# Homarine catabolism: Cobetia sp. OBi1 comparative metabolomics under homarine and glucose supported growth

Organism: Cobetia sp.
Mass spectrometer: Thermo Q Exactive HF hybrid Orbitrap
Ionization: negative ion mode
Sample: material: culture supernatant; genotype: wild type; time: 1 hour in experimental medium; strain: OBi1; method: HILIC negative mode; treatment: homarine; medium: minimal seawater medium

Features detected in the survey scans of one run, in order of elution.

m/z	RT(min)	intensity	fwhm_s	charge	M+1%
281.249	3.87	7.9e4	5	-	-
265.896	3.87	7.9e4	5	-	-
164.035	3.87	7.0e4	9	-	-
126.904	3.88	1.4e5	20	-	-
87.019	3.88	7.0e4	5	-	-
292.192	3.90	8.2e4	23	-	-
61.027	3.91	1.1e5	15	-	-
61.036	3.91	9.7e4	6	-	-
205.007	3.93	6.4e4	10	-	-
68.013	3.96	9.7e4	10	-	-
239.945	3.97	7.1e4	9	-	-
313.932	4.00	2.0e5	15	-	-
425.013	4.00	8.5e4	7	-	-
250.145	4.00	8.3e4	7	-	-
91.029	4.02	4.1e5	5	-	-
145.051	4.02	2.0e5	14	-	-
92.024	4.02	1.9e5	14	-	-
319.991	4.02	1.3e5	16	-	-
111.055	4.02	1.1e5	5	-	-
82.040	4.04	2.4e5	7	-	-
81.045	4.04	1.2e5	11	-	-
82.029	4.04	1.1e5	12	-	-
249.970	4.04	1.0e5	17	-	-
320.983	4.05	3.7e5	19	-	-
141.001	4.05	3.2e5	35	-	-
426.005	4.05	2.0e5	14	-	-
281.249	4.05	8.9e4	6	-	-
95.024	4.08	1.2e5	35	-	-
65.997	4.08	1.0e5	5	-	-
241.899	4.10	2.4e5	15	-	-
212.132	4.10	1.2e5	14	-	-
417.906	4.10	1.1e5	11	-	-
122.049	4.10	7.3e4	7	-	-
227.202	4.11	2.3e5	132	-	-
78.034	4.13	2.5e5	23	-	-
473.284	4.13	2.0e5	101	-	-
336.328	4.14	4.1e5	113	-	-
243.900	4.14	4.1e5	31	-	-
61.998	4.14	2.7e5	4	-	-
123.021	4.14	2.0e5	24	-	-
244.897	4.14	1.3e5	10	-	-
132.056	4.16	3.7e5	5	-	-
61.115	4.16	2.8e5	12	-	-
120.056	4.16	2.3e5	13	-	-
105.045	4.16	1.8e5	7	-	-
61.861	4.17	2.0e5	4	-	-
305.932	4.20	2.3e5	11	-	-
61.001	4.22	3.8e5	53	-	-
61.861	4.22	2.9e5	11	-	-
88.003	4.22	1.3e5	10	-	-
326.189	4.22	1.2e5	5	-	-
303.936	4.23	4.3e5	19	-	-
248.894	4.23	2.7e5	17	-	-
123.946	4.25	1.3e5	6	-	-
61.978	4.26	3.6e5	9	-	-
84.008	4.26	2.2e5	8	-	-
62.022	4.26	1.5e5	11	-	-
61.017	4.28	2.2e5	9	-	-
114.935	4.28	2.0e5	11	-	-
61.961	4.29	3.0e5	10	-	-
227.175	4.29	2.5e5	17	-	-
211.952	4.29	1.6e5	15	-	-
82.040	4.31	3.6e5	9	-	-
96.959	4.35	4.2e5	6	-	-
61.951	4.35	2.1e5	12	-	-
249.977	4.38	2.8e5	137	-	-
91.021	4.40	1.7e5	9	-	-
101.060	4.41	1.7e5	7	-	-
123.993	4.41	1.7e5	16	-	-
115.920	4.41	1.4e5	16	-	-
61.942	4.46	3.5e5	29	-	-
62.032	4.46	2.5e5	23	-	-
61.973	4.49	2.7e5	11	-	-
61.953	4.52	2.7e5	12	-	-
183.037	4.60	2.9e5	27	-	-
62.023	4.61	3.0e5	21	-	-
85.028	4.63	2.0e5	12	-	-
62.023	4.67	3.8e5	4	-	-
249.977	4.72	3.1e5	9	-	-
339.201	4.82	3.0e5	10	-	-
124.021	4.93	2.2e5	15	-	-
123.998	5.00	2.4e5	13	-	-
214.081	5.05	3.5e5	12	-	-
226.054	5.05	3.3e5	11	-	-
115.920	5.06	2.6e5	11	-	-
61.952	5.09	4.3e5	13	-	-
61.975	5.12	4.1e5	18	-	-
243.900	5.18	4.1e5	38	-	-
124.023	5.19	2.6e5	10	-	-
213.073	5.33	3.5e5	4	-	-
62.000	5.38	4.1e5	8	-	-
124.024	5.41	3.0e5	11	-	-
123.933	5.53	3.2e5	9	-	-
178.070	5.54	4.1e5	23	-	-
292.094	5.54	3.4e5	6	-	-
325.087	5.60	4.0e5	17	-	-
137.037	5.65	2.5e5	12	-	-
199.051	5.68	3.9e5	15	-	-
340.167	5.68	3.8e5	16	-	-
180.093	5.68	3.5e5	18	-	-
138.044	5.71	3.5e5	11	-	-
318.988	5.73	4.1e5	22	-	-
609.185	5.73	3.2e5	4	-	-
135.097	5.73	2.4e5	14	-	-
273.089	5.75	3.9e5	13	-	-
124.027	5.75	1.9e5	15	-	-
62.032	5.78	3.0e5	7	-	-
297.154	5.78	2.3e5	23	-	-
62.023	5.79	3.1e5	9	-	-
473.284	5.81	1.9e5	26	-	-
403.064	5.82	3.0e5	14	-	-
223.018	5.82	2.6e5	15	-	-
87.044	5.82	2.4e5	126	-	-
88.003	5.84	3.7e5	28	-	-
101.060	5.84	2.3e5	7	-	-
184.002	5.84	1.3e5	10	-	-
61.001	5.85	3.3e5	16	-	-
187.007	5.85	1.6e5	7	-	-
171.139	5.87	2.8e5	56	-	-
190.001	5.87	2.6e5	12	-	-
154.947	5.87	2.4e5	18	-	-
137.037	5.87	1.3e5	5	-	-
61.017	5.88	2.0e5	7	-	-
138.046	5.88	1.5e5	8	-	-
73.028	5.90	2.5e5	120	-	-
330.150	5.90	2.0e5	14	-	-
293.177	5.90	1.9e5	20	-	-
157.123	5.91	3.6e5	224	-	-
197.999	5.91	3.3e5	28	-	-
61.998	5.93	1.8e5	4	-	-
232.925	5.93	1.6e5	9	-	-
215.002	5.93	1.1e5	5	-	-
141.000	5.94	3.7e5	134	-	-
199.170	5.94	3.0e5	72	-	-
176.033	5.94	1.1e5	10	-	-
149.060	5.94	9.3e4	9	-	-
109.040	5.96	3.2e5	4	-	-
86.024	5.96	2.3e5	13	-	-
65.013	5.96	1.2e5	12	-	-
107.043	5.96	1.0e5	12	-	-
107.035	5.97	3.7e5	11	-	-
134.035	5.97	1.8e5	10	-	-
148.112	5.97	1.3e5	29	-	-
97.040	5.97	7.6e4	6	-	-
95.024	5.98	8.2e4	12	-	-
124.051	5.98	7.7e4	9	-	-
355.975	6.00	1.0e5	4	-	-
61.115	6.01	2.9e5	5	-	-
212.876	6.01	1.5e5	23	-	-
117.018	6.01	1.1e5	29	-	-
61.005	6.01	6.3e4	8	-	-
336.328	6.03	3.4e5	57	-	-
91.029	6.03	3.0e5	13	-	-
92.024	6.03	2.0e5	5	-	-
111.055	6.03	1.6e5	12	-	-
145.051	6.03	1.4e5	8	-	-
82.029	6.03	1.3e5	10	-	-
123.055	6.03	1.3e5	29	-	-
114.019	6.03	1.1e5	20	-	-
163.062	6.03	7.7e4	10	-	-
110.035	6.03	7.6e4	8	-	-
85.028	6.04	2.5e5	40	-	-
284.268	6.06	4.3e5	55	-	-
293.061	6.06	3.6e5	15	-	-
79.956	6.06	1.4e5	18	-	-
340.204	6.06	7.3e4	10	-	-
253.087	6.07	8.6e4	9	-	-
109.941	6.07	6.2e4	7	-	-
115.076	6.09	2.8e5	94	-	-
61.036	6.09	8.7e4	13	-	-
157.086	6.09	7.8e4	8	-	-
198.501	6.09	7.6e4	7	-	-
235.122	6.10	2.4e5	50	-	-
161.913	6.10	2.0e5	16	-	-
201.001	6.10	1.8e5	17	-	-
61.998	6.10	1.7e5	25	-	-
494.071	6.10	1.3e5	12	-	-
237.125	6.12	3.5e5	145	-	-
115.039	6.12	1.2e5	20	-	-
339.201	6.13	3.0e5	84	-	-
137.940	6.13	2.8e5	129	-	-
227.163	6.13	1.2e5	27	-	-
108.044	6.13	6.9e4	9	-	-
221.984	6.15	2.0e5	19	-	-
152.035	6.15	1.9e5	17	-	-
249.970	6.15	8.6e4	30	-	-
156.996	6.16	7.7e4	8	-	-
401.013	6.18	1.1e5	8	-	-
62.991	6.18	1.0e5	44	-	-
422.995	6.18	1.0e5	11	-	-
101.023	6.19	1.5e5	46	-	-
203.001	6.21	1.5e5	19	-	-
97.040	6.21	7.8e4	7	-	-
227.093	6.21	7.7e4	6	-	-
284.981	6.22	1.6e5	18	-	-
438.102	6.22	1.5e5	14	-	-
78.966	6.22	1.5e5	31	-	-
239.096	6.22	1.0e5	14	-	-
337.331	6.22	8.4e4	8	-	-
373.969	6.22	7.8e4	8	-	-
